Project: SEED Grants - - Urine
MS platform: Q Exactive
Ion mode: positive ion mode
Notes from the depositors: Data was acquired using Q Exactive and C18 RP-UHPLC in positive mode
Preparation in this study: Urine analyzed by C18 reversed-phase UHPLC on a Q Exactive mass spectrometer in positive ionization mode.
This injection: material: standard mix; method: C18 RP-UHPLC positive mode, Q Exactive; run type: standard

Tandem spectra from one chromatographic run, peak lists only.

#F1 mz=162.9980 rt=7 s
1) 80.9452 = 164
2) 84.9598 = 473
3) 98.9555 = 49
4) 102.9702 = 126
5) 105.0337 = 61
6) 116.9661 = 465
7) 120.9810 = 56
8) 134.0125 = 42
9) 138.9853 = 47
10) 139.9821 = 1000
11) 140.0298 = 150
12) 140.9827 = 54

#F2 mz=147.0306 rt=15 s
1) 84.9599 = 167
2) 88.9525 = 374
3) 97.0076 = 418
4) 100.0243 = 164
5) 105.0034 = 171
6) 118.0349 = 352
7) 120.0236 = 134
8) 123.9645 = 143
9) 124.0149 = 1000
10) 128.0191 = 641
11) 129.0208 = 163
12) 130.0168 = 177
13) 136.0454 = 169
14) 147.0309 = 166

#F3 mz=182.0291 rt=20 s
1) 72.9373 = 74
2) 90.9477 = 51
3) 113.9637 = 655
4) 116.9661 = 134
5) 130.9819 = 185
6) 131.9742 = 376
7) 141.9586 = 117
8) 144.9974 = 142
9) 156.9976 = 71
10) 158.0168 = 42
11) 159.0131 = 1000
12) 159.9692 = 179
13) 160.0136 = 53

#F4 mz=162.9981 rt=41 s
1) 80.9452 = 152
2) 84.9598 = 372
3) 98.9554 = 43
4) 102.9703 = 99
5) 105.0335 = 82
6) 116.9661 = 439
7) 120.9806 = 46
8) 139.9822 = 1000
9) 140.0298 = 160
10) 140.9823 = 54

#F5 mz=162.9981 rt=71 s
1) 80.9452 = 159
2) 84.9598 = 321
3) 98.9556 = 46
4) 102.9703 = 74
5) 105.0335 = 64
6) 116.9662 = 436
7) 138.9853 = 43
8) 139.9822 = 1000
9) 140.0298 = 111
10) 140.9817 = 57

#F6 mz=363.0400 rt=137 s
1) 57.0705 = 48
2) 180.0448 = 83
3) 208.0386 = 129
4) 226.0495 = 68
5) 335.0492 = 281
6) 353.0595 = 1000
7) 363.0433 = 401

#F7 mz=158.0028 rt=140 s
1) 55.9349 = 477
2) 56.9652 = 87
3) 72.9374 = 126
4) 88.9686 = 146
5) 90.9477 = 142
6) 97.0076 = 376
7) 106.9919 = 364
8) 107.9503 = 80
9) 125.0026 = 1000
10) 125.9610 = 159
11) 128.9507 = 521
12) 135.9453 = 305
13) 146.9613 = 472
14) 153.9560 = 255

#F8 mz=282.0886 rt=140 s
1) 92.0493 = 117
2) 108.0444 = 258
3) 109.0476 = 55
4) 122.0713 = 47
5) 124.0869 = 632
6) 125.0906 = 133
7) 157.0149 = 49
8) 158.0068 = 419
9) 204.0438 = 57
10) 205.0469 = 100
11) 206.0390 = 1000
12) 207.0428 = 118
13) 213.1133 = 80
14) 282.0897 = 197

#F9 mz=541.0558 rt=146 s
1) 92.0494 = 59
2) 108.0444 = 158
3) 156.0114 = 1000
4) 271.0316 = 527

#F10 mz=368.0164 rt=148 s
1) 178.9006 = 61
2) 326.9898 = 102
3) 345.0009 = 1000
4) 363.0099 = 352

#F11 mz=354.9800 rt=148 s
1) 51.9203 = 55
2) 54.9128 = 58
3) 107.8822 = 69
4) 117.0299 = 75
5) 270.2233 = 82
6) 272.0020 = 90
7) 307.1010 = 80
8) 308.8991 = 109
9) 345.0001 = 1000

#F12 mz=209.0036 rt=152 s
1) 84.9598 = 1000
2) 102.9703 = 205
3) 120.9809 = 104
4) 125.9863 = 98
5) 143.9969 = 470
6) 149.0599 = 52
7) 157.9929 = 64
8) 162.0073 = 43
9) 167.9774 = 119
10) 185.9875 = 91

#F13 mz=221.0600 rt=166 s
1) 108.0682 = 43
2) 185.0821 = 153
3) 186.0900 = 449
4) 187.0939 = 23
5) 221.0590 = 1000

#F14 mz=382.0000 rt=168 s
1) 340.9793 = 121
2) 358.9891 = 1000
3) 359.9937 = 57
4) 376.9983 = 277

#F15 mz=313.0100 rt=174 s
1) 65.0390 = 78
2) 93.0334 = 139
3) 108.0445 = 63
4) 120.0444 = 262
5) 130.0164 = 115
6) 136.0392 = 279
7) 138.0547 = 146
8) 148.0505 = 271
9) 184.0063 = 1000

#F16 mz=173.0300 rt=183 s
1) 90.9033 = 72
2) 99.0033 = 97
3) 107.9502 = 54
4) 109.0650 = 55
5) 122.0192 = 584
6) 125.9610 = 81
7) 130.9662 = 103
8) 131.9297 = 62
9) 132.0034 = 168
10) 148.9771 = 290
11) 149.9404 = 226
12) 150.0142 = 1000
13) 155.0704 = 43

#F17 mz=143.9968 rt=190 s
1) 56.9653 = 132
2) 70.0128 = 104
3) 79.0180 = 1000
4) 84.9598 = 948
5) 88.0232 = 691
6) 97.0076 = 43
7) 102.9702 = 235
8) 120.0236 = 85
9) 120.9808 = 112
10) 121.9660 = 56
11) 122.0192 = 403

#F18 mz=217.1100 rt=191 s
1) 83.0490 = 63
2) 106.9664 = 46
3) 116.0020 = 51
4) 128.9505 = 315
5) 135.9457 = 55
6) 146.9613 = 223
7) 149.0134 = 46
8) 169.9900 = 47
9) 176.9720 = 1000
10) 194.9434 = 98
11) 194.9827 = 360
12) 199.9970 = 61

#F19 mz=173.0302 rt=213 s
1) 90.9032 = 61
2) 99.0032 = 90
3) 122.0192 = 571
4) 125.9609 = 42
5) 130.9664 = 61
6) 132.0035 = 170
7) 148.9771 = 178
8) 149.9405 = 168
9) 150.0143 = 1000

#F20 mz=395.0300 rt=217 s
1) 349.0275 = 48
2) 367.0382 = 587
3) 370.0268 = 115
4) 385.0491 = 1000

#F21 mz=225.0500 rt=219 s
1) 84.9598 = 537
2) 102.9701 = 65
3) 113.9639 = 113
4) 120.9809 = 54
5) 131.9740 = 55
6) 134.0124 = 48
7) 141.9586 = 79
8) 143.9968 = 245
9) 155.9745 = 53
10) 159.9693 = 83
11) 162.0074 = 1000
12) 177.9564 = 64
13) 180.0176 = 154
14) 202.0330 = 52

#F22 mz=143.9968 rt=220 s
1) 56.9652 = 115
2) 70.0128 = 114
3) 79.0180 = 1000
4) 84.9598 = 504
5) 88.0232 = 710
6) 97.0284 = 41
7) 102.9702 = 124
8) 120.0236 = 50
9) 120.9808 = 67
10) 121.9661 = 45
11) 122.0192 = 267

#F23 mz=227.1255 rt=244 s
1) 84.9598 = 674
2) 90.9765 = 86
3) 102.9700 = 114
4) 128.9507 = 48
5) 134.0131 = 41
6) 143.9970 = 247
7) 146.9613 = 48
8) 162.0074 = 1000
9) 163.0028 = 118
10) 163.9404 = 214
11) 180.0180 = 112
12) 181.9507 = 122
13) 199.0189 = 50
14) 227.1260 = 310

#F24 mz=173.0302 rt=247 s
1) 90.9034 = 51
2) 99.0033 = 115
3) 122.0193 = 614
4) 125.9613 = 43
5) 130.9664 = 54
6) 131.9300 = 47
7) 132.0036 = 173
8) 148.9769 = 136
9) 149.9405 = 161
10) 150.0143 = 1000

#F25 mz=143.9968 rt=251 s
1) 56.9653 = 123
2) 70.0128 = 106
3) 79.0180 = 1000
4) 84.9598 = 273
5) 88.0232 = 681
6) 102.9702 = 63
7) 121.9661 = 50
8) 122.0192 = 150

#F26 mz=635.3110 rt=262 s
1) 117.0698 = 41
2) 233.1329 = 165
3) 278.1898 = 1000
4) 279.1931 = 93
5) 312.1217 = 221

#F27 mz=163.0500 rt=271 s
1) 80.9452 = 165
2) 84.9598 = 292
3) 100.0243 = 88
4) 102.9702 = 74
5) 105.0335 = 222
6) 116.9662 = 452
7) 122.0194 = 66
8) 138.0340 = 71
9) 139.9821 = 1000
10) 140.0297 = 938
11) 140.9820 = 67
12) 163.0461 = 551

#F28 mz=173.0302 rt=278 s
1) 90.9033 = 48
2) 99.0033 = 96
3) 122.0192 = 604
4) 130.9661 = 51
5) 131.9301 = 48
6) 132.0036 = 159
7) 148.9770 = 85
8) 149.9405 = 146
9) 150.0143 = 1000

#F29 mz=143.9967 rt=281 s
1) 56.9653 = 117
2) 70.0128 = 121
3) 79.0180 = 1000
4) 84.9598 = 168
5) 88.0232 = 604
6) 121.9661 = 55
7) 122.0192 = 115

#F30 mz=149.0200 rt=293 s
1) 67.9352 = 70
2) 86.0258 = 68
3) 95.0308 = 56
4) 97.0074 = 52
5) 99.0031 = 120
6) 105.0335 = 848
7) 108.0447 = 62
8) 121.0284 = 262
9) 122.0193 = 393
10) 126.0555 = 42
11) 126.9719 = 132
12) 140.0295 = 52
13) 144.9827 = 55
14) 149.0235 = 1000

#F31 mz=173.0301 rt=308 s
1) 90.9031 = 65
2) 99.0033 = 110
3) 122.0192 = 630
4) 131.9298 = 61
5) 132.0035 = 187
6) 148.9770 = 72
7) 149.9404 = 153
8) 150.0142 = 1000
9) 173.0302 = 43

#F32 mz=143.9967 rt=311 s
1) 56.9652 = 111
2) 70.0128 = 133
3) 79.0180 = 1000
4) 84.9598 = 139
5) 88.0232 = 648
6) 121.9661 = 83
7) 122.0192 = 104

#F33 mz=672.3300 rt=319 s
1) 268.0965 = 1000
2) 269.0996 = 69
3) 286.1069 = 550
4) 287.1102 = 46
5) 314.1379 = 468
6) 315.1410 = 45

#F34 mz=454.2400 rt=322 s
1) 57.0450 = 44
2) 85.0760 = 45
3) 112.0871 = 81
4) 140.0681 = 374
5) 141.1134 = 1000
6) 143.1777 = 52
7) 164.9403 = 47
8) 167.9004 = 46
9) 183.0357 = 45
10) 213.2128 = 49
11) 268.0959 = 806
12) 286.1086 = 438
13) 314.1384 = 190
14) 325.3550 = 62

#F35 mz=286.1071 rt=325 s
1) 84.9600 = 125
2) 146.0156 = 61
3) 169.2026 = 59
4) 194.9049 = 71
5) 212.9139 = 75
6) 222.8997 = 337
7) 227.1835 = 69
8) 240.9103 = 790
9) 258.9194 = 129
10) 268.0965 = 1000
11) 269.1004 = 80
12) 286.1070 = 408

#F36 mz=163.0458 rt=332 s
1) 80.9452 = 117
2) 84.9599 = 143
3) 100.0245 = 219
4) 102.9705 = 40
5) 105.0335 = 366
6) 113.9637 = 45
7) 116.9659 = 255
8) 138.0342 = 55
9) 139.9821 = 718
10) 140.0298 = 1000
11) 163.0460 = 672

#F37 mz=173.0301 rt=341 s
1) 90.9032 = 94
2) 99.0032 = 109
3) 122.0192 = 653
4) 131.9300 = 70
5) 132.0036 = 162
6) 148.9769 = 70
7) 149.9404 = 217
8) 150.0143 = 1000

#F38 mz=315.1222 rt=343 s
1) 105.0335 = 194
2) 149.0598 = 1000
3) 150.0634 = 48
4) 268.0966 = 189
5) 269.0995 = 60
6) 286.1070 = 124
7) 287.1106 = 52

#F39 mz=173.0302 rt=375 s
1) 90.9033 = 63
2) 99.0030 = 97
3) 122.0193 = 709
4) 131.9301 = 67
5) 132.0037 = 171
6) 148.9771 = 64
7) 149.9406 = 208
8) 150.0143 = 1000
9) 173.0302 = 40

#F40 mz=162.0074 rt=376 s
1) 66.9512 = 80
2) 78.9307 = 75
3) 84.9597 = 740
4) 97.0285 = 83
5) 102.9705 = 124
6) 105.0336 = 627
7) 116.9659 = 257
8) 120.9810 = 86
9) 138.0345 = 507
10) 139.9821 = 700
11) 140.0297 = 1000
12) 162.0086 = 129

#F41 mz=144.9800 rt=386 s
1) 62.9295 = 164
2) 81.0145 = 149
3) 84.9598 = 70
4) 90.0196 = 126
5) 103.9556 = 90
6) 121.9662 = 1000
7) 122.0193 = 154
8) 144.9823 = 64

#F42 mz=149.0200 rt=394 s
1) 51.9405 = 29
2) 67.9352 = 290
3) 79.0181 = 29
4) 95.0310 = 49
5) 105.0335 = 498
6) 106.0362 = 27
7) 110.0836 = 31
8) 121.0285 = 221
9) 122.0193 = 94
10) 126.9724 = 228
11) 140.9511 = 161
12) 144.9825 = 174
13) 146.9746 = 43
14) 149.0236 = 1000

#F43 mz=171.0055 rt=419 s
1) 90.9032 = 157
2) 99.0031 = 82
3) 122.0192 = 575
4) 131.9300 = 112
5) 132.0035 = 222
6) 148.9771 = 63
7) 149.9405 = 500
8) 150.0143 = 1000

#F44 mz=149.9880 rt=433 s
1) 67.9352 = 624
2) 87.0041 = 1000
3) 96.0093 = 154
4) 98.0137 = 198
5) 105.0336 = 172
6) 109.0763 = 174
7) 110.0842 = 137
8) 112.9668 = 110
9) 113.9637 = 294
10) 126.9721 = 600
11) 131.9742 = 183
12) 140.9514 = 336
13) 144.9827 = 460
14) 146.9745 = 110

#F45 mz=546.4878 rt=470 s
1) 53.0674 = 51
2) 69.0214 = 69
3) 70.8818 = 76
4) 172.1651 = 72
5) 490.4854 = 94
6) 528.4821 = 251
7) 546.4861 = 1000

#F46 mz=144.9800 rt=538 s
1) 62.9294 = 163
2) 103.9555 = 108
3) 121.9661 = 1000
4) 144.9822 = 54

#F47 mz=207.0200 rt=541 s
1) 80.9480 = 46
2) 84.9598 = 46
3) 115.9641 = 1000
4) 116.9726 = 54
5) 124.0875 = 50
6) 133.9747 = 403
7) 148.0867 = 62
8) 156.9907 = 67
9) 165.1136 = 171
10) 165.9911 = 72
11) 166.0974 = 83
12) 184.0017 = 136
13) 190.0979 = 45

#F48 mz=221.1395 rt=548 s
1) 59.0609 = 65
2) 80.9479 = 1000
3) 111.9682 = 314
4) 139.9636 = 124
5) 153.9802 = 315
6) 157.9310 = 93
7) 157.9737 = 86
8) 162.1030 = 83
9) 175.9620 = 330
10) 198.9779 = 312
11) 219.0536 = 78
12) 221.1417 = 169

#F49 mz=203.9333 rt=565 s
1) 98.0714 = 124
2) 113.9641 = 186
3) 122.0714 = 756
4) 131.9734 = 148
5) 146.0709 = 171
6) 162.1028 = 740
7) 162.9066 = 1000
8) 163.0980 = 522
9) 186.1025 = 173
10) 187.0979 = 543
11) 188.1553 = 150
12) 199.8477 = 157

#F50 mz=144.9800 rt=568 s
1) 62.9295 = 168
2) 103.9556 = 107
3) 121.9662 = 1000
4) 144.9822 = 60

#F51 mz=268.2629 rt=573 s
1) 83.0857 = 77
2) 90.9768 = 1000
3) 124.8936 = 46
4) 132.9873 = 115
5) 158.9641 = 201
6) 226.2522 = 68
7) 268.2631 = 186

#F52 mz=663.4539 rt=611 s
1) 57.0705 = 315
2) 279.7875 = 49
3) 281.1663 = 41
4) 327.0788 = 298
5) 383.1409 = 371
6) 384.1443 = 48
7) 437.0997 = 46
8) 439.2044 = 550
9) 440.2095 = 70
10) 495.2647 = 1000
11) 496.2697 = 67
12) 531.1402 = 45
13) 551.3300 = 525
14) 607.3877 = 241

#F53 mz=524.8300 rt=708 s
1) 90.9766 = 63
2) 184.8893 = 1000
3) 252.8765 = 682
4) 320.8635 = 389

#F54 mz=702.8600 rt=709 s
1) 90.9766 = 569
2) 158.9643 = 619
3) 226.9515 = 1000
4) 294.9379 = 65
5) 341.3002 = 45
6) 362.9258 = 87
7) 366.1322 = 41
8) 422.9872 = 47
9) 651.2120 = 49

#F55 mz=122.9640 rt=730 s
1) 56.9652 = 270
2) 70.0128 = 147
3) 79.0180 = 1000
4) 88.0231 = 497

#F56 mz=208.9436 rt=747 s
1) 84.9598 = 1000
2) 102.9701 = 193
3) 113.9639 = 107
4) 131.9742 = 88
5) 143.9971 = 429
6) 157.9930 = 298
7) 166.9878 = 84
8) 167.9510 = 227
9) 167.9775 = 568
10) 184.9531 = 215
11) 184.9699 = 151
12) 185.9871 = 444
13) 203.9377 = 351
14) 208.9427 = 85
